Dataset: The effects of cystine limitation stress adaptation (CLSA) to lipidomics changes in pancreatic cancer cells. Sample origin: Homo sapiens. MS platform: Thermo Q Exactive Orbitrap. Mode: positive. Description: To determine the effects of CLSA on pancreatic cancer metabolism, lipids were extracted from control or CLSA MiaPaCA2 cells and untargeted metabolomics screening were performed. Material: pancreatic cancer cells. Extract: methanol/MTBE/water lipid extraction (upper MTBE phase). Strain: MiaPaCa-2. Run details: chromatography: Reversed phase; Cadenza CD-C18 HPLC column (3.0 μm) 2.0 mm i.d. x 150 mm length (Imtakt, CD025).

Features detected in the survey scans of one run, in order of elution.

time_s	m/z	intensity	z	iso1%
1794	959.8827	9.8e5	-	-
1794	964.9616	9.2e5	-	-
1794	824.7695	9.2e5	-	-
1794	894.8458	6.2e5	-	-
1794	916.8320	5.9e5	1	45
1794	872.7692	5.6e5	-	-
1794	975.9117	4.9e5	-	-
1796	960.9336	3.5e6	1	67
1796	1045.0276	2.6e6	-	-
1796	1141.0824	9.1e5	-	-
1796	192.1748	6.8e5	-	-
1798	154.1420	9.2e5	-	-
1798	1083.0404	5.4e5	-	-
1798	888.8531	4.2e5	-	-
1800	848.8216	3.0e6	1	86
1800	804.7586	2.6e6	1	62
1800	820.7908	2.2e6	1	74
1800	834.8062	2.0e6	-	-
1800	950.9092	1.4e6	1	72
1800	1085.0555	6.2e5	-	-
1803	794.7752	4.3e6	1	65
1803	808.7903	3.8e6	1	62
1803	1030.9687	2.5e6	1	83
1803	1115.0673	1.9e6	-	-
1803	934.9176	1.9e6	1	70
1803	1000.9627	1.3e6	1	50
1803	965.9668	8.3e5	-	-
1806	1059.0427	5.7e6	1	62
1806	978.9791	3.2e6	1	64
1806	894.8850	2.6e6	1	76
1806	1046.0313	1.8e6	-	-
1806	879.8197	1.2e6	-	-
1806	1155.1000	1.2e6	-	-
1806	1142.0857	5.7e5	-	-
1806	234.2217	5.5e5	-	-
1806	479.3930	5.0e5	-	-
1808	1004.9541	5.2e6	1	68
1808	1006.9693	3.9e6	1	69
1808	877.8047	2.0e6	-	-
1808	1071.0020	1.6e6	1	93
1808	902.8166	1.4e6	1	63
1808	986.9104	1.2e6	-	-
1808	921.8662	1.1e6	-	-
1808	905.8354	1.0e6	-	-
1808	465.3770	8.1e5	-	-
1808	930.8474	7.9e5	-	-
1808	1022.9958	7.6e5	-	-
1808	214.2359	6.3e5	-	-
1808	506.4209	5.4e5	-	-
1811	1090.0549	2.4e6	-	-
1811	1116.0705	1.7e6	1	41
1811	874.7854	1.3e6	-	-
1811	958.8789	1.3e6	-	-
1811	951.9442	9.7e5	-	-
1811	504.4262	4.9e5	-	-
1811	179.1543	4.9e5	-	-
1811	424.2906	4.0e5	-	-
1811	714.6186	3.4e5	-	-
1813	1019.0114	5.3e6	1	74
1813	1129.0831	3.5e6	1	79
1813	792.7593	2.6e6	1	62
1813	223.2169	1.1e6	-	-
1813	890.8167	8.2e5	-	-
1813	331.2955	6.8e5	-	-
1813	240.2433	6.3e5	-	-
1813	304.2119	5.7e5	-	-
1813	973.8980	5.3e5	-	-
1813	490.3016	4.8e5	-	-
1813	1073.0607	4.8e5	-	-
1813	254.2479	4.3e5	-	-
1813	214.0897	4.1e5	-	-
1813	866.8171	3.7e5	-	-
1813	550.3593	3.5e5	-	-
1815	920.8625	1.6e6	-	-
1815	199.2169	1.3e6	-	-
1815	1331.2496	1.1e6	-	-
1815	154.1590	8.8e5	-	-
1815	434.3117	4.1e5	-	-
1815	853.8037	3.9e5	-	-
1815	425.4467	3.8e5	-	-
1815	228.2325	3.5e5	-	-
1815	157.1417	3.3e5	-	-
1818	166.1227	2.3e6	1	11
1818	180.1383	1.9e6	-	-
1818	142.1227	1.3e6	-	-
1818	317.2799	7.7e5	-	-
1818	172.1696	6.7e5	-	-
1818	186.2128	5.3e5	-	-
1818	332.2068	5.3e5	-	-
1818	1026.9794	4.6e5	-	-
1818	386.2906	3.9e5	-	-
1818	472.4367	3.9e5	-	-
1818	237.1696	3.8e5	-	-
1818	447.3472	3.8e5	-	-
1818	140.1434	3.4e5	-	-
1820	227.2481	1.7e6	-	-
1820	1061.0184	1.5e6	-	-
1820	1091.0589	1.2e6	-	-
1820	168.1383	1.1e6	-	-
1820	242.2842	1.1e6	-	-
1820	978.9400	9.8e5	1	74
1820	972.8943	6.9e5	-	-
1820	825.7725	5.7e5	-	-
1820	975.9130	4.2e5	-	-
1822	890.8684	1.9e6	1	60
1822	1087.0732	1.0e6	-	-
1822	994.0005	9.6e5	-	-
1822	1002.9794	9.0e5	1	84
1822	944.8631	8.4e5	-	-
1822	992.9948	8.1e5	-	-
1822	1099.0347	7.6e5	1	71
1822	877.8546	6.0e5	-	-
1822	444.2960	5.0e5	-	-
1822	1183.1285	4.6e5	1	94
1822	881.8349	4.1e5	-	-
1822	186.1490	4.0e5	-	-
1825	1007.0111	2.2e6	1	71
1825	922.9160	2.0e6	1	73
1825	876.8513	6.0e5	-	-
1825	193.1701	5.0e5	-	-
1825	272.2585	4.5e5	-	-
1826	822.8066	5.2e6	1	77
1826	837.8258	2.9e6	-	-
1826	154.1591	9.6e5	-	-
1826	821.7860	9.1e5	-	-
1826	948.8910	8.4e5	1	57
1826	213.2043	6.3e5	-	-
1826	187.2185	5.2e5	-	-
1826	436.3423	5.0e5	-	-
1829	520.4363	7.2e5	-	-
1829	893.8355	7.1e5	-	-
1829	439.4622	6.5e5	-	-
1829	208.1697	6.2e5	-	-
1829	984.8939	6.0e5	-	-
1829	1144.1018	5.5e5	-	-
1829	345.3111	5.5e5	-	-
1829	945.8662	5.1e5	-	-
1829	182.1541	4.9e5	-	-
1831	976.9635	4.3e6	1	78
1831	1077.0519	3.4e6	1	69
1831	194.1540	2.1e6	-	-
1831	1073.0183	1.5e6	1	103
1831	1047.0430	1.3e6	1	82
1831	1157.1144	1.2e6	1	92
1831	1064.0374	1.1e6	-	-
1831	210.2046	4.1e5	-	-
1831	926.8150	3.8e5	-	-
1833	992.9559	4.2e6	1	79
1833	1061.0581	3.4e6	-	-
1833	907.8510	1.2e6	-	-
1833	947.8817	1.1e6	-	-
1833	277.1797	8.1e5	-	-
1833	548.4673	5.7e5	-	-
1833	901.8042	4.2e5	-	-
1836	878.8674	3.4e6	1	61
1836	875.7887	7.3e5	-	-
1836	956.8623	4.9e5	-	-
1836	862.7847	4.4e5	-	-
1836	479.3928	4.1e5	-	-
1836	718.6485	3.7e5	-	-
1836	171.1017	3.5e5	-	-
1839	754.7436	4.4e6	1	54
1839	838.8369	3.0e6	1	70
1839	1047.0007	1.5e6	-	-
1839	933.8668	1.3e6	-	-
1839	824.8221	1.3e6	-	-
1839	1131.0986	8.9e5	-	-
1839	234.2217	4.4e5	-	-
1839	422.3264	4.2e5	-	-
1839	895.8500	4.1e5	-	-
1839	195.1573	3.8e5	-	-
1839	716.6331	3.6e5	-	-
1841	241.2638	1.1e6	-	-
1841	714.6181	3.8e5	-	-
1841	198.2047	3.3e5	-	-
1844	168.1747	1.5e6	-	-
1844	1021.0270	7.1e5	-	-
1844	493.4083	6.3e5	-	-
1844	823.7579	5.2e5	-	-
1844	451.3612	5.1e5	-	-
1844	931.8508	5.0e5	-	-
1846	950.9476	1.9e6	1	89
1846	1035.0422	1.5e6	1	59
1846	900.8007	6.0e5	-	-
1846	198.2217	5.2e5	-	-
1846	194.1904	4.6e5	-	-
1846	150.1278	3.5e5	-	-
1846	372.2382	3.3e5	-	-
1846	753.7305	3.2e5	-	-
1849	892.8839	4.9e6	1	80
1849	850.8358	1.2e6	-	-
1849	478.3892	1.1e6	-	-
1849	1101.0516	1.1e6	1	79
1849	1186.1479	4.3e5	-	-
1849	472.4363	3.5e5	-	-
1849	214.2166	3.4e5	-	-
1851	768.7597	7.9e5	-	-
1851	152.1434	6.3e5	-	-
1851	223.0965	4.7e5	-	-
1851	761.5879	3.4e5	-	-
1853	155.1543	4.9e6	-	-
1853	169.1700	1.8e6	-	-
1853	173.2094	1.4e6	-	-
1853	824.7685	7.6e5	-	-
1853	338.3416	5.8e5	-	-
1853	186.2127	5.7e5	-	-
1853	166.1591	4.8e5	-	-
1853	237.2325	4.7e5	-	-
1853	289.2485	4.5e5	-	-
1853	1020.9860	3.5e5	-	-
1853	197.1537	3.5e5	-	-
1856	146.1540	5.9e5	-	-
1856	168.1576	4.1e5	-	-
1856	186.3031	4.0e5	-	-
1856	846.7543	3.4e5	-	-
1858	464.3736	2.5e6	-	-
1858	141.1386	1.2e6	-	-
1858	170.1904	9.3e5	-	-
1858	199.1806	7.8e5	-	-
1858	974.9092	7.0e5	-	-
1858	1075.0347	6.5e5	-	-
1858	668.6335	5.1e5	-	-
1858	228.2516	3.9e5	-	-
1858	280.1625	3.4e5	-	-
1860	492.4049	1.6e6	-	-
1860	182.1904	1.3e6	-	-
1860	838.8366	9.6e5	1	38
1860	142.1591	8.9e5	-	-
1860	188.2284	8.4e5	-	-
1860	212.2120	7.1e5	-	-
1860	822.8058	6.4e5	1	83
1860	364.2845	4.2e5	-	-
1860	917.8341	3.8e5	-	-
1860	752.7275	3.6e5	-	-
1860	957.8664	3.4e5	-	-
1862	866.8688	4.4e6	1	54
1862	852.8530	2.0e6	1	46
1862	946.8780	1.7e6	-	-
1862	824.8210	9.0e5	-	-
1862	196.2061	7.6e5	-	-
1862	378.3002	6.6e5	-	-
1862	266.2438	5.3e5	-	-
1862	864.7992	5.2e5	-	-
1862	185.1650	4.4e5	-	-
1862	924.8002	4.1e5	-	-
1862	985.8967	4.0e5	-	-
1862	928.8307	3.5e5	-	-
1862	424.2905	3.4e5	-	-
1862	490.4104	3.3e5	-	-
1864	450.3578	1.5e6	-	-
1864	158.1540	6.0e5	-	-
1864	303.2642	5.5e5	-	-
1864	225.1962	3.5e5	-	-
1866	183.1857	1.5e6	-	-
1866	185.2013	1.2e6	-	-
1866	143.1543	8.7e5	-	-
1866	241.2274	6.9e5	-	-
1866	239.2249	6.0e5	-	-
1866	180.1747	4.9e5	-	-
1866	669.6375	3.6e5	-	-
1866	872.7687	3.4e5	-	-
1866	146.1176	3.4e5	-	-
1868	181.1700	1.4e6	1	10
1868	244.1907	1.4e6	-	-
1868	919.8513	9.5e5	-	-
1868	187.1053	4.4e5	-	-
1868	216.9227	4.2e5	-	-
1868	260.1492	4.1e5	-	-
1868	380.2796	4.1e5	-	-
1870	240.2322	1.3e6	-	-
1870	227.2117	9.1e5	-	-
1870	185.1730	8.9e5	-	-
1870	199.1694	3.2e5	-	-
1872	304.1755	5.4e5	-	-
1872	978.9768	4.9e5	-	-
1872	422.3112	4.1e5	-	-
1875	167.1543	3.1e6	-	-
1875	822.7541	8.4e5	-	-
1875	836.8205	7.5e5	-	-
1875	179.1543	3.6e5	-	-
1875	898.7841	3.6e5	-	-
1875	394.2437	3.2e5	-	-
1875	580.3687	3.2e5	-	-
1877	213.2325	3.4e6	-	-
1877	184.2061	1.2e6	-	-
1877	760.5845	5.5e5	-	-
1877	237.2325	4.5e5	-	-
1877	157.1700	4.0e5	-	-
1877	449.2492	3.6e5	-	-
1877	236.2371	3.4e5	-	-
1877	384.2741	3.3e5	-	-
1880	165.1387	4.1e5	-	-
1880	225.2092	4.0e5	-	-
1882	226.2278	1.0e6	-	-
1885	433.2542	3.6e5	-	-
1887	227.2199	3.9e5	-	-
1889	216.1595	1.1e6	-	-
1889	810.8066	7.6e5	1	81
1891	200.2010	5.0e5	-	-
1891	331.1862	4.1e5	-	-
1893	171.1856	6.4e5	-	-
1895	249.2536	6.7e5	-	-
1895	157.1417	3.8e5	-	-
1897	235.2380	1.1e6	-	-
1897	186.1395	3.8e5	-	-
1897	377.2277	3.7e5	-	-
1897	319.1863	3.3e5	-	-
1897	388.3420	3.3e5	-	-
1900	164.1435	7.3e5	-	-
1900	364.2565	6.7e5	-	-
1900	244.2271	5.8e5	-	-
1900	566.3533	4.6e5	-	-
1900	188.1646	3.6e5	-	-
1900	174.1125	3.3e5	-	-
1901	156.1747	1.3e6	-	-
1901	538.3581	4.6e5	-	-
1903	311.9290	5.0e5	-	-
1903	186.2126	4.8e5	-	-
1903	144.1383	4.6e5	-	-
1903	228.2322	3.6e5	-	-
1905	186.3038	3.4e5	-	-
1910	421.2988	3.6e5	-	-
1914	221.2224	5.5e5	-	-
1914	435.2781	3.8e5	-	-
1914	494.3324	3.5e5	-	-
1916	446.8877	3.8e5	-	-
1916	173.0810	3.4e5	-	-
1919	518.3686	3.3e5	-	-
1921	310.9128	4.2e5	-	-
1921	534.3637	4.2e5	-	-
1924	294.9390	2.1e6	-	-
1924	472.9022	4.7e5	-	-
1926	566.8886	6.3e5	-	-
1926	186.2303	4.4e5	-	-
1926	363.2120	3.9e5	-	-
1928	608.8765	3.8e5	-	-
1930	498.9014	7.3e5	-	-
1930	243.9416	5.2e5	-	-
1930	540.8895	4.9e5	-	-
1932	226.9515	5.8e6	1	3
1932	362.9263	2.1e6	-	-
1932	634.8756	4.0e5	-	-
1933	430.9139	1.9e6	-	-
1933	186.2290	4.4e5	-	-
1935	158.9641	1.9e6	-	-
1935	378.9003	4.5e5	-	-
1938	242.9255	6.5e5	-	-
1938	186.2129	4.2e5	-	-
1943	186.2303	4.0e5	-	-
1945	447.9039	3.4e5	-	-
1948	428.2643	3.3e5	-	-
1950	271.1152	4.1e5	-	-
1954	594.3849	4.5e5	-	-
1954	287.0891	3.6e5	-	-
1954	433.2544	3.4e5	-	-
1954	188.1758	3.4e5	-	-
1954	256.1543	3.3e5	-	-
1958	760.5847	1.0e6	1	30
1958	421.2534	3.2e5	-	-
1964	311.1466	4.7e5	-	-
